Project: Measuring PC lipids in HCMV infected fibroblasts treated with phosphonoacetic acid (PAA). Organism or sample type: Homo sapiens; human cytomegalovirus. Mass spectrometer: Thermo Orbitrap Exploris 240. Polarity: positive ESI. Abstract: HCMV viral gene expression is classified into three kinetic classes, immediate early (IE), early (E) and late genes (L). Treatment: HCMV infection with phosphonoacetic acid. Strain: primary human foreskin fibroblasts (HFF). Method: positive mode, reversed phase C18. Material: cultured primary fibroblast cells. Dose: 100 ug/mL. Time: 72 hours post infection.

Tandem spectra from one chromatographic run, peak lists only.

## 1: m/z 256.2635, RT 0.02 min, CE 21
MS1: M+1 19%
dominant [>33%]:
256.264
intermediate [8-33%]:
194.010
minor [<8%]:
50.018; 57.941; 99.098; 140.105; 177.131; 235.778; 242.167

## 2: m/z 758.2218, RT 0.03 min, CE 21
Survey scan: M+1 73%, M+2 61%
dominant [>33%]:
758.221
intermediate [8-33%]:
239.095; 281.050; 299.061; 355.071; 359.029; 415.036; 429.089; 503.106
minor [<8%]:
149.045

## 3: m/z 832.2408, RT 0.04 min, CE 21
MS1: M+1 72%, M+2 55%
dominant [>33%]:
355.070; 832.239
intermediate [8-33%]:
203.085; 221.085; 299.062; 415.037; 429.089
minor [<8%]:
239.095; 281.051; 341.018

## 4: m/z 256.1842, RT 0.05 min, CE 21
dominant [>33%]:
256.184
intermediate [8-33%]:
194.009
minor [<8%]:
55.920; 73.032; 108.092; 179.042; 183.779; 203.085; 223.807

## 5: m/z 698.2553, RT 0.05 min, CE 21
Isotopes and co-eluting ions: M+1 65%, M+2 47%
dominant [>33%]:
221.085; 225.043; 239.095; 295.103; 369.122; 698.257
intermediate [8-33%]:
83.933; 149.045; 242.122; 394.945

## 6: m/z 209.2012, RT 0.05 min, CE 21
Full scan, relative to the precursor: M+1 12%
dominant [>33%]:
209.201
minor [<8%]:
53.975; 124.146; 138.008; 149.023

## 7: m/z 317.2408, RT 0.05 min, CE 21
dominant [>33%]:
102.128
intermediate [8-33%]:
82.956; 87.909; 195.783

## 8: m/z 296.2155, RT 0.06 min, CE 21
dominant [>33%]:
203.085; 207.185; 296.216
intermediate [8-33%]:
90.977; 125.107
minor [<8%]:
60.910; 98.007; 145.044; 153.841; 190.077

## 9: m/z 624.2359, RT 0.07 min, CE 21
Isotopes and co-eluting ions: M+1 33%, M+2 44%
dominant [>33%]:
124.924; 134.907; 148.885; 221.085; 239.095; 295.103; 369.122; 546.286; 624.235

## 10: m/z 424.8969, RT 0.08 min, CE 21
dominant [>33%]:
203.085
intermediate [8-33%]:
55.056; 158.964; 277.263; 391.714; 405.463; 424.896

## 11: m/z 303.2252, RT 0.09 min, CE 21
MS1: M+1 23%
dominant [>33%]:
55.546; 56.524; 102.128; 159.307
intermediate [8-33%]:
61.603; 63.342; 76.373; 82.459; 82.684; 95.219

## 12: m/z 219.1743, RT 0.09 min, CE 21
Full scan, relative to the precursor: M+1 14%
dominant [>33%]:
219.174
minor [<8%]:
127.893; 143.899

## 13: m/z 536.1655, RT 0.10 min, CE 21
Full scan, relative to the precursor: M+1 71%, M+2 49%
dominant [>33%]:
153.804; 160.156; 299.061; 536.165
intermediate [8-33%]:
87.034; 114.891; 262.927

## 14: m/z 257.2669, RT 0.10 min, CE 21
dominant [>33%]:
257.267
intermediate [8-33%]:
139.158; 237.111
minor [<8%]:
62.937; 108.914; 129.174; 132.059; 193.068

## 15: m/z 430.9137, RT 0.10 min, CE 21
dominant [>33%]:
98.984; 158.964; 203.086
intermediate [8-33%]:
122.844; 124.931; 165.185; 185.006; 208.953; 238.058; 421.847

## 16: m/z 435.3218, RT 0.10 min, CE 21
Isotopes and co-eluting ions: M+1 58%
dominant [>33%]:
202.078
intermediate [8-33%]:
52.004; 56.957; 75.061; 98.984; 121.866; 183.232; 203.087; 219.171; 387.130

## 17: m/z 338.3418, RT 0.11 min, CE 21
dominant [>33%]:
202.078; 338.342
intermediate [8-33%]:
187.035; 203.083; 256.265; 264.790; 273.999; 321.943

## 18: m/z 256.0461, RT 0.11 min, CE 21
dominant [>33%]:
194.009; 256.046
intermediate [8-33%]:
202.078
minor [<8%]:
226.050

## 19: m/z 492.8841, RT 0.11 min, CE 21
dominant [>33%]:
102.128; 202.078
intermediate [8-33%]:
158.964; 219.098; 492.886
minor [<8%]:
159.182; 363.869

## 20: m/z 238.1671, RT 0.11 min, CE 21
dominant [>33%]:
202.078; 238.167
intermediate [8-33%]:
131.085; 132.089
minor [<8%]:
55.992; 203.082

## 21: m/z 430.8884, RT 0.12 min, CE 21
dominant [>33%]:
98.984; 158.964; 202.078; 430.889
intermediate [8-33%]:
57.017; 95.124; 133.120; 190.782; 203.083; 338.799

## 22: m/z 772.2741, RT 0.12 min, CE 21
dominant [>33%]:
202.077
intermediate [8-33%]:
300.212; 313.814; 386.939; 509.397; 772.268

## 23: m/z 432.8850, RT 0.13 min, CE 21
dominant [>33%]:
98.984; 202.078
intermediate [8-33%]:
51.007; 95.074; 129.887; 203.084; 239.103; 246.736; 288.816; 432.886

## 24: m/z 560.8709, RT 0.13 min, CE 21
dominant [>33%]:
202.078
intermediate [8-33%]:
133.877; 154.955; 158.964; 212.839; 274.206; 324.289; 359.300; 377.273; 530.807

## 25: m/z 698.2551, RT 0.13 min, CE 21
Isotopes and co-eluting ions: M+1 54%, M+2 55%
dominant [>33%]:
202.077
intermediate [8-33%]:
160.889; 162.882; 203.085; 231.811

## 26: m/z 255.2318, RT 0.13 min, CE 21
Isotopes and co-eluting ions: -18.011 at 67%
dominant [>33%]:
194.009; 202.078; 255.232
intermediate [8-33%]:
81.958; 91.915; 96.888; 139.863; 169.981; 183.826

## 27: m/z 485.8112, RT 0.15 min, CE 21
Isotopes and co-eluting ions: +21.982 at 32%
dominant [>33%]:
59.086; 287.212; 341.071; 363.789; 369.058; 408.791; 471.797

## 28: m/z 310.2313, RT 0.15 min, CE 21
dominant [>33%]:
207.186; 310.230
intermediate [8-33%]:
84.032; 125.107; 131.836; 201.125; 240.983; 251.312

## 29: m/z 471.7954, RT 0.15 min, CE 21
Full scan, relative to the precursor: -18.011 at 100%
dominant [>33%]:
70.918; 333.043; 355.398; 386.390; 392.726

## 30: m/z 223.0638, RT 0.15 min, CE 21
dominant [>33%]:
149.023; 203.085; 223.064
intermediate [8-33%]:
221.227

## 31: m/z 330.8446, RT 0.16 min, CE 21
dominant [>33%]:
141.188; 214.868; 216.147; 261.869; 265.179; 320.862; 330.846

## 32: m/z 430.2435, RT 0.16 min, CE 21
dominant [>33%]:
158.964; 203.085
intermediate [8-33%]:
98.985; 320.919; 336.344; 360.031; 385.144; 393.828; 430.242

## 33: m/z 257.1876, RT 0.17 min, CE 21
dominant [>33%]:
203.085; 257.188
intermediate [8-33%]:
132.921; 195.013

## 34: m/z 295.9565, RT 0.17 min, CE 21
dominant [>33%]:
125.107; 207.186
intermediate [8-33%]:
71.990; 90.977; 95.952

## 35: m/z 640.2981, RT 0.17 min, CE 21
dominant [>33%]:
84.026; 168.960; 309.020; 547.349

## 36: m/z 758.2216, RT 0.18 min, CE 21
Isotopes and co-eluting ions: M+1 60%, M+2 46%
dominant [>33%]:
299.062; 758.222
intermediate [8-33%]:
203.086; 281.051; 355.070; 359.029; 415.036; 429.088; 503.106
minor [<8%]:
221.084

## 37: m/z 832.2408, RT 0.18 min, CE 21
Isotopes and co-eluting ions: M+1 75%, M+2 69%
dominant [>33%]:
355.070; 832.240
intermediate [8-33%]:
149.045; 221.085; 281.051; 299.062; 415.035
minor [<8%]:
239.095; 285.010; 674.222

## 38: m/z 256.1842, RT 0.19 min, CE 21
dominant [>33%]:
256.184
intermediate [8-33%]:
194.009
minor [<8%]:
69.035; 73.978; 135.016; 144.879

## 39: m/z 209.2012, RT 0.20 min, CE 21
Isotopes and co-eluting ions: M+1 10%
dominant [>33%]:
209.201
intermediate [8-33%]:
203.085
minor [<8%]:
80.979; 167.999

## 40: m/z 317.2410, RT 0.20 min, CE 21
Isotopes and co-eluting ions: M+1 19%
dominant [>33%]:
102.128
intermediate [8-33%]:
177.904; 299.163

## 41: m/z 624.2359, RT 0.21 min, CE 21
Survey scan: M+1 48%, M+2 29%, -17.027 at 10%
dominant [>33%]:
221.085; 225.042; 295.104; 624.235
intermediate [8-33%]:
91.865; 185.909; 239.096; 415.091; 501.071; 534.740

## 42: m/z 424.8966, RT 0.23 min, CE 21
dominant [>33%]:
158.964; 203.085; 424.896
intermediate [8-33%]:
105.930; 326.374

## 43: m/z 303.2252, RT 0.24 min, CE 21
dominant [>33%]:
102.128
intermediate [8-33%]:
96.012; 107.894; 113.139; 162.837; 285.016

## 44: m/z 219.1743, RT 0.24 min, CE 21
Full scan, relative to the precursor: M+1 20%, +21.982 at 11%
dominant [>33%]:
219.174
intermediate [8-33%]:
203.085
minor [<8%]:
50.975; 60.922; 67.900; 86.982; 195.161

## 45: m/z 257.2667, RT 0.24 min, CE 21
dominant [>33%]:
257.267
intermediate [8-33%]:
59.913
minor [<8%]:
79.993; 115.038

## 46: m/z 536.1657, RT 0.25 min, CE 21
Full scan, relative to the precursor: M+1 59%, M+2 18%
dominant [>33%]:
299.062; 415.036; 536.164
intermediate [8-33%]:
59.032; 129.867; 180.178; 230.979; 233.853; 281.052; 368.181

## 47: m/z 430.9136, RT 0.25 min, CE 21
dominant [>33%]:
158.964; 203.086; 208.953
intermediate [8-33%]:
98.984; 113.028; 147.985; 267.057

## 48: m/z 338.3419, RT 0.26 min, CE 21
dominant [>33%]:
203.085; 338.341
intermediate [8-33%]:
109.861; 228.103

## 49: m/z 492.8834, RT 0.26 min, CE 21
dominant [>33%]:
102.128; 203.086
intermediate [8-33%]:
158.964; 492.885
minor [<8%]:
129.168; 162.985; 244.916; 378.378

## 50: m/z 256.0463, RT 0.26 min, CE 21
dominant [>33%]:
194.009; 203.086; 256.046
intermediate [8-33%]:
74.036; 104.087; 107.988

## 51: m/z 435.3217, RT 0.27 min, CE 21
dominant [>33%]:
203.086
intermediate [8-33%]:
92.872; 108.120; 111.127; 374.844; 384.382; 386.697

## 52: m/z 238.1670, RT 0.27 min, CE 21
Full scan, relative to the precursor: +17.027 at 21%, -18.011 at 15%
dominant [>33%]:
238.167
intermediate [8-33%]:
131.085; 132.089
minor [<8%]:
55.050

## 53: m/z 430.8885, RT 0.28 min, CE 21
dominant [>33%]:
158.964; 203.085
intermediate [8-33%]:
98.984; 114.934; 188.121; 223.890; 248.830; 251.877; 361.025; 430.887

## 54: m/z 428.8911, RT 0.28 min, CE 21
dominant [>33%]:
59.952; 73.004; 210.888; 285.901; 341.018; 359.028

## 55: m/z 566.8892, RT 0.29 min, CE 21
dominant [>33%]:
203.086
intermediate [8-33%]:
74.890; 85.044; 181.856; 214.914; 229.743; 292.138; 295.113; 323.385; 501.404

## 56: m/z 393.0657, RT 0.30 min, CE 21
dominant [>33%]:
71.086; 75.049; 149.023; 178.211; 352.731; 393.065

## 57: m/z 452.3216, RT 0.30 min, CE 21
dominant [>33%]:
203.086
intermediate [8-33%]:
67.448; 70.208; 72.625; 147.572; 169.335; 191.760; 276.273; 376.510; 407.792

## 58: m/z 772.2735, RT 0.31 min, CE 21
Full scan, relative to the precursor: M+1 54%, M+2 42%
dominant [>33%]:
203.086; 772.275
intermediate [8-33%]:
150.146; 153.179; 182.825; 193.072; 212.101; 239.095; 339.282; 743.886

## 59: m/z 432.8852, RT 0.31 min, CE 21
dominant [>33%]:
98.984; 137.832; 150.196; 163.213; 432.883

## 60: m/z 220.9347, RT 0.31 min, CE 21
dominant [>33%]:
73.897; 80.016; 85.028; 90.977; 100.093; 115.074; 200.162; 203.085
intermediate [8-33%]:
71.091; 101.014

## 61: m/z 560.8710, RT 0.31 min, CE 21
dominant [>33%]:
202.078
intermediate [8-33%]:
64.953; 136.994; 188.942; 203.085; 407.434

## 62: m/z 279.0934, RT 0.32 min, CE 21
dominant [>33%]:
149.023; 279.092
intermediate [8-33%]:
57.070; 134.910; 167.034; 176.093; 238.235; 251.070
minor [<8%]:
145.184

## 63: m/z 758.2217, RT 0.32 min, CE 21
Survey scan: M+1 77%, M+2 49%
dominant [>33%]:
758.221
intermediate [8-33%]:
202.078; 281.052; 299.062; 355.070; 359.028; 415.037; 429.089; 503.108
minor [<8%]:
341.018

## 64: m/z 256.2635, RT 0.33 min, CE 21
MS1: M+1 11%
dominant [>33%]:
256.264
intermediate [8-33%]:
194.009; 202.078
minor [<8%]:
203.083

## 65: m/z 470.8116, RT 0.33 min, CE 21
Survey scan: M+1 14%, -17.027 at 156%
dominant [>33%]:
202.078; 408.788
intermediate [8-33%]:
138.019; 203.084; 227.999; 303.712; 349.912; 363.790; 453.784; 468.556

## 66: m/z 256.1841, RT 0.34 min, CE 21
dominant [>33%]:
256.184
intermediate [8-33%]:
194.010
minor [<8%]:
54.977; 71.048; 82.118; 108.028

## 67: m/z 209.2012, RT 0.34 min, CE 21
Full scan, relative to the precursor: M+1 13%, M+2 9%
dominant [>33%]:
209.201
intermediate [8-33%]:
202.077
minor [<8%]:
51.930; 109.137; 135.080; 138.837; 149.023; 203.084

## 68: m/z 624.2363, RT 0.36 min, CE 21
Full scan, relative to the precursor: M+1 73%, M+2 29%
dominant [>33%]:
129.152; 148.881; 177.872; 179.087; 221.085; 225.043; 239.095; 295.103; 617.315; 624.238

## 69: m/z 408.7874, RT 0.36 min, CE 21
dominant [>33%]:
203.085; 318.793
intermediate [8-33%]:
67.024; 72.022; 103.000; 152.894; 159.167

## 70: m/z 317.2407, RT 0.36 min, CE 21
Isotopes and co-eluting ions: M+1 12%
dominant [>33%]:
102.128; 299.161
intermediate [8-33%]:
117.937; 215.157; 226.951; 305.326

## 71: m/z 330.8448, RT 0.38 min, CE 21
dominant [>33%]:
54.906; 125.859; 134.061; 330.846

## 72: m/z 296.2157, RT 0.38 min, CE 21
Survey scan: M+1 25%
dominant [>33%]:
207.185; 296.215
intermediate [8-33%]:
90.977; 125.107
minor [<8%]:
50.034; 191.990; 210.101; 285.705

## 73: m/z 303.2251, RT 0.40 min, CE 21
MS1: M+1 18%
dominant [>33%]:
102.128
intermediate [8-33%]:
68.949; 75.053; 78.046; 79.902; 84.075; 147.947; 263.039

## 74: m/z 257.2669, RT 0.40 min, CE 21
dominant [>33%]:
203.086; 257.267
intermediate [8-33%]:
64.887; 184.177
minor [<8%]:
111.862

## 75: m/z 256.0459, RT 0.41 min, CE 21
dominant [>33%]:
194.009; 256.046
intermediate [8-33%]:
191.976
minor [<8%]:
88.018; 250.732

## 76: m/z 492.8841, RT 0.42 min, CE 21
dominant [>33%]:
102.128
intermediate [8-33%]:
79.032; 158.964; 458.502; 492.886
minor [<8%]:
109.144

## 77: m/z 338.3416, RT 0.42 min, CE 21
dominant [>33%]:
338.342
intermediate [8-33%]:
76.009; 142.833; 235.297; 285.731; 304.798

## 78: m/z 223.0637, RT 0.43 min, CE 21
dominant [>33%]:
203.085; 223.064
intermediate [8-33%]:
68.915; 95.933; 131.016; 149.023

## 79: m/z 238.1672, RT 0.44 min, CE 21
dominant [>33%]:
238.167
intermediate [8-33%]:
131.086; 132.089
minor [<8%]:
75.999; 163.205; 212.060; 231.246

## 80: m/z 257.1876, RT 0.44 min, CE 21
dominant [>33%]:
203.086; 257.188
intermediate [8-33%]:
79.965; 217.114

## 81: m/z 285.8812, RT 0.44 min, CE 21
dominant [>33%]:
97.916; 265.788; 268.827

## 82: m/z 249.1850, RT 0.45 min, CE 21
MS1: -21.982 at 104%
dominant [>33%]:
202.067; 203.085; 249.185
intermediate [8-33%]:
53.925; 161.098; 181.174

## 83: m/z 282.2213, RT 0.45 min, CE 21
dominant [>33%]:
282.222
intermediate [8-33%]:
85.877; 98.069; 155.999; 269.224

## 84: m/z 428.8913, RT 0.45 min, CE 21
dominant [>33%]:
98.984; 124.008; 292.118; 359.029
intermediate [8-33%]:
67.015; 180.114

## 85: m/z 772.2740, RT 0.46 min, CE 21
dominant [>33%]:
221.084; 772.275
intermediate [8-33%]:
225.904; 239.095; 245.261; 497.103; 502.547; 567.573; 596.722

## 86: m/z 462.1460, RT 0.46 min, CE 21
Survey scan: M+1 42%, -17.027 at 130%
dominant [>33%]:
53.068; 61.909; 65.086; 65.894; 77.077; 216.937; 375.137; 437.738

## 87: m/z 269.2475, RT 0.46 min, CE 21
dominant [>33%]:
70.163; 269.248
intermediate [8-33%]:
55.345; 62.190; 118.638; 134.437; 148.298; 175.627; 205.618; 237.312

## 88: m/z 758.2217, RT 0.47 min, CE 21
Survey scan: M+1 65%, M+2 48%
dominant [>33%]:
299.062; 758.222
intermediate [8-33%]:
203.086; 281.051; 355.069; 359.028; 415.037; 429.089; 503.109
minor [<8%]:
239.095

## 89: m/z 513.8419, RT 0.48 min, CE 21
dominant [>33%]:
116.897; 166.069; 169.186; 177.858; 184.231; 220.178; 256.160; 402.713; 410.088; 444.136

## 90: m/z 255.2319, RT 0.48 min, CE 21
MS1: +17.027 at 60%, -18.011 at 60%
dominant [>33%]:
194.009; 203.086; 255.232
intermediate [8-33%]:
105.897; 133.021; 133.931; 222.040

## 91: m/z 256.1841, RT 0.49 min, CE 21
dominant [>33%]:
256.184
intermediate [8-33%]:
194.009

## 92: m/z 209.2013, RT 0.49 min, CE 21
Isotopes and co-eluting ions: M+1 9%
dominant [>33%]:
209.201
intermediate [8-33%]:
203.085
minor [<8%]:
49.911; 54.918; 149.023

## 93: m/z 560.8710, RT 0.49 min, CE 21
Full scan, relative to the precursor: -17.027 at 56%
dominant [>33%]:
68.920; 203.070; 242.235; 322.858; 335.768

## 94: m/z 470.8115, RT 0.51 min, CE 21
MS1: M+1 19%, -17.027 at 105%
dominant [>33%]:
69.089; 139.017; 140.925; 227.902

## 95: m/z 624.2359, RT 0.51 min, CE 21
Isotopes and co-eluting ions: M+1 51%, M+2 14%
dominant [>33%]:
221.085; 239.095; 624.235
intermediate [8-33%]:
72.938; 91.009; 113.894; 170.082; 174.073; 302.821; 529.177

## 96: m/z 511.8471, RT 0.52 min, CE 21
dominant [>33%]:
203.086
intermediate [8-33%]:
54.395; 62.275; 63.600; 68.210; 76.862; 100.521; 123.473; 123.539; 145.014

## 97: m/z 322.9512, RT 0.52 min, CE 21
dominant [>33%]:
202.078; 281.913
intermediate [8-33%]:
195.117; 201.864; 218.868; 250.893; 263.902; 322.951

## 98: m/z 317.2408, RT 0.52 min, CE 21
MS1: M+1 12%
dominant [>33%]:
102.128; 202.078
intermediate [8-33%]:
104.960; 136.151; 148.822; 161.889; 203.085; 301.078

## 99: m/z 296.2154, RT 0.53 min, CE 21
dominant [>33%]:
207.185; 296.215
intermediate [8-33%]:
90.977; 125.107; 202.078; 203.085
minor [<8%]:
86.031; 95.106; 227.756

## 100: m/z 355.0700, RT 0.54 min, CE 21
dominant [>33%]:
202.078; 355.069
intermediate [8-33%]:
73.047; 191.866; 203.085; 272.023; 281.778; 285.010
